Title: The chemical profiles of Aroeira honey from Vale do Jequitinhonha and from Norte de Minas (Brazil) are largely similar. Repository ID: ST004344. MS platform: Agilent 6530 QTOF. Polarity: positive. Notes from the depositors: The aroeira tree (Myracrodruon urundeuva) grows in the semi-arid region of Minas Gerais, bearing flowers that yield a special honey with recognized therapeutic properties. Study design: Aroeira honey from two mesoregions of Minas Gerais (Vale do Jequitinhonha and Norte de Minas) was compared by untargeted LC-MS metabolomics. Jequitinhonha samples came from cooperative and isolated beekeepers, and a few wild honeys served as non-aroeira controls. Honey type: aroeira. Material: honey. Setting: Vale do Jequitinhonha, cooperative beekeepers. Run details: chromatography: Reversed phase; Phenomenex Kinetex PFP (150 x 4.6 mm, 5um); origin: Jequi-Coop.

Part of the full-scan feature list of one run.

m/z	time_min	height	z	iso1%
111.008	9.99	1.2e3	-	-
165.053	9.99	1.2e3	-	-
230.076	10.00	1.7e3	-	-
335.103	10.00	1.4e3	-	-
384.155	10.01	3.7e3	-	-
309.122	10.01	3.0e3	-	-
160.073	10.01	2.7e3	-	-
289.081	10.01	1.4e3	-	-
126.966	10.01	1.3e3	-	-
473.827	10.01	1.2e3	-	-
207.030	10.01	1.1e3	-	-
325.271	10.01	1.1e3	-	-
330.133	10.02	3.4e3	-	-
158.094	10.02	1.6e3	-	-
220.134	10.02	1.6e3	-	-
266.139	10.02	1.5e3	-	-
198.051	10.02	1.2e3	-	-
289.160	10.02	1.1e3	-	-
399.154	10.03	2.3e3	-	-
347.083	10.03	2.2e3	-	-
141.957	10.03	1.3e3	-	-
243.076	10.03	1.1e3	-	-
110.069	10.04	1.4e3	-	-
371.122	10.04	1.3e3	-	-
201.120	10.04	1.3e3	-	-
393.105	10.05	1.7e3	-	-
211.093	10.07	2.1e3	-	-
445.795	10.07	1.9e3	-	-
259.149	10.07	1.7e3	-	-
119.048	10.07	1.3e3	-	-
155.032	10.08	3.0e3	-	-
123.115	10.08	1.6e3	-	-
245.079	10.08	1.4e3	-	-
167.066	10.08	1.3e3	-	-
217.102	10.08	1.3e3	-	-
353.153	10.08	1.3e3	-	-
328.091	10.08	1.3e3	-	-
147.042	10.08	1.2e3	-	-
363.198	10.08	2.8e3	-	-
127.037	10.08	2.4e3	-	-
151.073	10.08	1.6e3	-	-
337.086	10.08	1.6e3	-	-
367.128	10.09	4.3e3	1	26
255.108	10.09	4.3e3	-	-
151.110	10.09	2.7e3	-	-
343.128	10.10	2.2e3	-	-
162.087	10.10	2.1e3	-	-
135.077	10.10	1.6e3	-	-
239.124	10.10	1.4e3	-	-
360.160	10.10	1.2e3	-	-
111.084	10.10	1.1e3	-	-
150.090	10.11	4.1e3	-	-
231.074	10.11	2.9e3	-	-
122.066	10.11	2.3e3	-	-
429.033	10.11	1.1e3	-	-
383.096	10.12	5.1e3	1	23
206.078	10.12	4.7e3	-	-
132.043	10.12	4.6e3	-	-
110.974	10.12	3.4e3	-	-
423.085	10.12	3.2e3	1	36
136.074	10.12	3.2e3	-	-
162.090	10.12	2.8e3	-	-
362.194	10.12	2.0e3	-	-
413.066	10.12	1.8e3	-	-
377.083	10.12	1.5e3	-	-
367.077	10.13	4.7e3	1	25
254.117	10.13	4.0e3	-	-
133.062	10.13	2.9e3	-	-
176.070	10.13	1.7e3	-	-
189.043	10.13	1.5e3	-	-
254.115	10.13	3.4e3	-	-
103.052	10.13	2.7e3	-	-
105.068	10.13	2.1e3	-	-
184.005	10.13	1.6e3	-	-
266.116	10.13	1.2e3	-	-
352.156	10.13	1.2e3	-	-
232.027	10.13	1.1e3	-	-
148.074	10.14	3.7e3	-	-
459.278	10.14	2.6e3	-	-
308.111	10.14	2.4e3	-	-
121.082	10.14	2.3e3	-	-
333.183	10.14	2.2e3	-	-
324.109	10.14	1.2e3	-	-
261.124	10.14	1.1e3	-	-
476.306	10.15	2.6e3	-	-
315.129	10.15	2.1e3	-	-
255.118	10.15	1.4e3	-	-
317.149	10.16	1.2e3	-	-
425.169	10.16	1.2e3	-	-
348.105	10.17	3.8e3	-	-
240.943	10.17	2.3e3	-	-
209.114	10.17	1.7e3	-	-
312.119	10.17	1.6e3	-	-
180.100	10.17	1.6e3	-	-
109.027	10.17	1.6e3	-	-
265.024	10.17	1.2e3	-	-
347.082	10.18	2.7e3	-	-
159.010	10.18	1.7e3	-	-
167.060	10.18	1.5e3	-	-
388.131	10.18	1.5e3	-	-
331.129	10.18	1.1e3	-	-
111.078	10.18	1.1e3	-	-
134.058	10.19	3.5e3	-	-
171.091	10.19	1.5e3	-	-
127.073	10.19	1.4e3	-	-
144.077	10.19	1.3e3	-	-
144.099	10.19	1.2e3	-	-
215.123	10.19	1.1e3	-	-
107.072	10.19	5.2e3	-	-
200.104	10.19	3.2e3	-	-
227.108	10.19	2.9e3	-	-
211.029	10.19	2.1e3	-	-
141.957	10.19	1.6e3	-	-
195.052	10.19	1.5e3	-	-
255.111	10.19	1.2e3	-	-
109.064	10.20	1.9e3	-	-
414.166	10.20	1.6e3	-	-
387.139	10.20	1.3e3	-	-
213.071	10.21	2.0e3	-	-
259.149	10.21	1.6e3	-	-
244.940	10.21	1.5e3	-	-
334.106	10.22	5.1e3	-	-
209.152	10.22	2.6e3	-	-
249.144	10.22	2.6e3	-	-
381.143	10.22	2.6e3	-	-
353.152	10.22	1.9e3	-	-
335.096	10.22	1.7e3	-	-
433.138	10.22	1.3e3	-	-
167.031	10.22	1.2e3	-	-
321.091	10.22	1.2e3	-	-
375.121	10.22	1.2e3	-	-
135.076	10.22	1.1e3	-	-
262.106	10.23	1.9e3	-	-
367.124	10.23	1.4e3	-	-
217.102	10.23	1.4e3	-	-
315.154	10.24	2.6e3	1	35
391.281	10.24	2.4e3	-	-
181.084	10.24	2.4e3	-	-
495.239	10.24	1.5e3	-	-
279.155	10.24	1.4e3	-	-
579.292	10.24	1.3e3	-	-
150.125	10.24	1.2e3	-	-
126.947	10.24	1.1e3	-	-
261.046	10.24	1.1e3	-	-
241.096	10.24	2.9e3	-	-
303.144	10.24	1.5e3	-	-
313.175	10.25	1.3e3	-	-
394.164	10.25	1.2e3	-	-
269.126	10.26	2.9e3	-	-
297.095	10.26	1.9e3	-	-
153.128	10.26	1.7e3	-	-
361.114	10.26	1.5e3	-	-
273.095	10.26	1.5e3	-	-
173.040	10.27	1.8e3	-	-
201.119	10.27	1.2e3	-	-
139.074	10.27	1.1e3	-	-
116.929	10.28	1.2e3	-	-
146.059	10.29	2.7e3	-	-
147.114	10.29	2.6e3	-	-
124.081	10.29	1.7e3	-	-
293.125	10.29	1.7e3	-	-
150.102	10.29	1.3e3	-	-
135.079	10.29	1.3e3	-	-
170.993	10.29	1.3e3	-	-
307.109	10.29	1.2e3	-	-
189.125	10.29	4.6e3	-	-
309.100	10.29	3.4e3	-	-
119.084	10.29	3.4e3	-	-
161.130	10.29	2.9e3	-	-
179.140	10.29	1.7e3	-	-
144.041	10.29	1.5e3	-	-
375.120	10.29	1.3e3	-	-
137.094	10.29	1.3e3	-	-
165.125	10.30	3.9e3	-	-
306.109	10.30	2.4e3	-	-
135.114	10.30	2.3e3	-	-
475.207	10.30	2.3e3	-	-
160.073	10.30	2.3e3	-	-
323.137	10.30	1.6e3	-	-
265.020	10.30	1.5e3	-	-
365.107	10.30	1.4e3	-	-
225.110	10.30	1.3e3	-	-
439.186	10.31	4.8e3	1	30
185.108	10.31	2.1e3	-	-
351.134	10.31	1.4e3	-	-
363.111	10.31	1.3e3	-	-
338.092	10.32	2.7e3	-	-
356.175	10.32	2.3e3	-	-
161.057	10.32	1.6e3	-	-
416.247	10.32	1.5e3	-	-
327.132	10.32	1.4e3	1	36
341.264	10.32	1.3e3	-	-
251.124	10.32	1.1e3	-	-
242.115	10.33	1.7e3	-	-
298.104	10.33	1.7e3	-	-
197.069	10.33	1.6e3	-	-
271.112	10.33	1.6e3	-	-
399.223	10.33	1.2e3	-	-
378.092	10.33	1.1e3	-	-
288.121	10.34	5.5e3	-	-
270.109	10.34	3.3e3	-	-
258.110	10.34	2.8e3	-	-
349.099	10.34	2.8e3	1	29
289.123	10.34	2.5e3	-	-
372.074	10.34	1.8e3	-	-
228.101	10.34	1.2e3	-	-
186.148	10.34	1.1e3	-	-
227.103	10.35	2.6e3	-	-
315.151	10.35	1.9e3	-	-
317.115	10.35	1.3e3	-	-
367.127	10.35	4.0e3	1	28
232.131	10.35	2.5e3	-	-
261.125	10.35	1.5e3	-	-
367.061	10.35	1.3e3	-	-
361.136	10.36	2.0e3	-	-
100.931	10.37	1.7e3	-	-
241.102	10.39	1.4e3	-	-
261.041	10.39	1.1e3	-	-
315.136	10.40	4.5e3	-	-
121.027	10.40	3.5e3	-	-
123.097	10.40	2.9e3	-	-
244.938	10.40	1.4e3	-	-
163.109	10.40	1.2e3	-	-
297.238	10.40	2.6e3	-	-
273.181	10.40	1.4e3	-	-
144.078	10.40	1.3e3	-	-
121.098	10.41	4.0e3	-	-
148.111	10.41	2.7e3	-	-
119.084	10.41	2.5e3	-	-
137.093	10.41	1.5e3	-	-
395.155	10.41	1.2e3	-	-
120.079	10.42	5.3e3	-	-
123.079	10.42	4.5e3	1	17
165.125	10.42	2.6e3	-	-
147.115	10.42	1.9e3	-	-
111.083	10.42	1.5e3	-	-
309.124	10.42	1.3e3	-	-
166.084	10.42	1.1e3	-	-
150.093	10.42	1.1e3	-	-
207.097	10.43	3.8e3	1	21
309.099	10.43	1.7e3	-	-
321.092	10.43	1.6e3	-	-
279.158	10.43	1.5e3	-	-
185.070	10.44	2.6e3	-	-
365.105	10.44	1.6e3	-	-
167.104	10.44	1.4e3	-	-
145.099	10.44	1.2e3	-	-
127.072	10.44	1.2e3	-	-
257.133	10.44	1.2e3	-	-
189.125	10.45	4.0e3	-	-
503.305	10.45	1.5e3	-	-
265.023	10.45	1.4e3	-	-
497.190	10.45	1.4e3	-	-
353.109	10.45	1.2e3	-	-
284.220	10.46	5.0e3	1	32
335.099	10.46	2.0e3	-	-
520.333	10.46	2.0e3	-	-
235.023	10.46	1.3e3	-	-
402.161	10.46	1.2e3	-	-
241.039	10.46	1.1e3	-	-
293.098	10.46	2.6e3	-	-
200.058	10.46	2.5e3	-	-
371.155	10.46	2.3e3	-	-
208.139	10.46	1.9e3	-	-
227.118	10.46	1.6e3	-	-
211.004	10.46	1.4e3	-	-
291.111	10.47	2.3e3	-	-
197.069	10.47	2.1e3	-	-
229.014	10.47	2.0e3	-	-
287.107	10.47	1.6e3	-	-
219.058	10.47	1.5e3	-	-
387.134	10.47	1.3e3	-	-
328.141	10.47	1.3e3	-	-
503.201	10.47	1.2e3	-	-
273.099	10.48	3.3e3	-	-
343.173	10.48	2.5e3	1	33
138.088	10.48	1.8e3	-	-
167.032	10.48	1.8e3	-	-
315.157	10.48	1.6e3	-	-
303.119	10.48	1.3e3	-	-
407.221	10.48	1.2e3	-	-
167.059	10.49	3.4e3	-	-
195.031	10.49	2.7e3	-	-
197.062	10.49	2.1e3	-	-
124.990	10.49	1.6e3	-	-
151.074	10.49	1.4e3	-	-
139.074	10.49	1.2e3	-	-
135.042	10.50	2.9e3	-	-
393.106	10.50	2.6e3	-	-
312.164	10.50	1.9e3	-	-
365.096	10.50	1.8e3	-	-
313.168	10.50	1.4e3	-	-
373.147	10.51	1.3e3	-	-
213.063	10.51	2.1e3	-	-
249.144	10.52	2.1e3	-	-
409.184	10.52	1.2e3	-	-
209.151	10.53	3.6e3	-	-
374.195	10.53	2.8e3	1	27
303.176	10.53	2.1e3	-	-
339.136	10.53	1.3e3	-	-
539.265	10.53	1.2e3	-	-
125.095	10.54	2.2e3	-	-
131.083	10.54	1.8e3	-	-
146.057	10.54	1.2e3	-	-
151.108	10.54	1.2e3	-	-
355.129	10.55	2.8e3	-	-
199.063	10.55	2.2e3	-	-
241.137	10.55	1.3e3	-	-
388.130	10.55	1.2e3	-	-
363.114	10.55	1.2e3	-	-
197.047	10.56	2.8e3	-	-
381.144	10.56	2.0e3	-	-
249.107	10.56	1.4e3	-	-
245.077	10.56	1.4e3	-	-
261.040	10.56	1.2e3	-	-
173.077	10.57	2.5e3	-	-
279.158	10.57	1.7e3	-	-
376.129	10.57	1.5e3	-	-
323.136	10.58	2.0e3	-	-
126.966	10.58	1.4e3	-	-
217.105	10.59	2.8e3	-	-
311.102	10.59	1.4e3	-	-
155.068	10.59	1.3e3	-	-
517.180	10.59	1.2e3	-	-
100.955	10.60	2.7e3	-	-
261.120	10.60	1.4e3	-	-
201.122	10.60	1.2e3	-	-
281.091	10.61	3.3e3	1	27
151.109	10.61	1.7e3	-	-
213.066	10.61	1.1e3	-	-
273.121	10.62	1.3e3	-	-
179.139	10.62	2.7e3	-	-
293.130	10.62	1.5e3	-	-
106.038	10.62	1.1e3	-	-
269.125	10.62	1.1e3	-	-
127.071	10.62	1.1e3	-	-
347.121	10.63	3.2e3	-	-
363.119	10.63	3.0e3	1	39
256.963	10.63	2.2e3	-	-
193.119	10.63	1.9e3	-	-
201.119	10.63	1.9e3	-	-
266.993	10.63	1.6e3	-	-
194.079	10.63	1.6e3	-	-
293.125	10.63	1.5e3	-	-
349.149	10.63	1.2e3	-	-
425.205	10.63	1.1e3	-	-
371.077	10.64	5.4e3	-	-
177.019	10.64	4.1e3	-	-
240.990	10.64	2.6e3	-	-
335.096	10.64	2.4e3	-	-
133.097	10.64	2.3e3	-	-
379.103	10.64	2.1e3	-	-
220.987	10.64	1.7e3	-	-
236.044	10.64	1.5e3	-	-
235.042	10.65	4.9e3	-	-
417.083	10.65	4.0e3	-	-
167.066	10.65	3.9e3	-	-
135.040	10.65	3.2e3	-	-
371.124	10.65	2.3e3	1	35
225.013	10.65	1.7e3	-	-
302.992	10.65	1.7e3	-	-
175.001	10.65	1.4e3	-	-
388.125	10.65	1.3e3	-	-
517.223	10.66	2.8e3	1	25
401.103	10.66	1.9e3	-	-
110.064	10.66	1.8e3	-	-
367.063	10.66	1.7e3	-	-
280.092	10.66	1.6e3	-	-
361.144	10.66	1.6e3	-	-
381.140	10.67	1.8e3	-	-
210.122	10.67	1.7e3	-	-
353.300	10.67	1.7e3	-	-
460.271	10.67	1.4e3	-	-
186.145	10.67	1.3e3	-	-
383.147	10.67	1.1e3	-	-
345.150	10.67	1.9e3	-	-
303.143	10.67	1.6e3	-	-
303.171	10.67	1.4e3	-	-
245.072	10.68	1.3e3	-	-
268.108	10.69	1.2e3	-	-
327.137	10.69	1.2e3	-	-
118.037	10.70	1.2e3	-	-
401.109	10.70	1.2e3	-	-
255.111	10.70	1.1e3	-	-
263.085	10.71	3.0e3	-	-
120.077	10.71	2.7e3	-	-
367.068	10.71	1.7e3	-	-
167.057	10.71	1.5e3	-	-
386.142	10.71	1.5e3	-	-
161.056	10.72	3.0e3	-	-
135.076	10.72	2.9e3	-	-
379.096	10.72	2.7e3	-	-
383.121	10.72	2.5e3	1	37
107.046	10.72	1.5e3	-	-
437.166	10.72	1.5e3	-	-
292.983	10.72	1.4e3	-	-
111.087	10.72	1.3e3	-	-
353.154	10.72	1.3e3	-	-
286.973	10.72	1.2e3	-	-
104.103	10.72	1.1e3	-	-
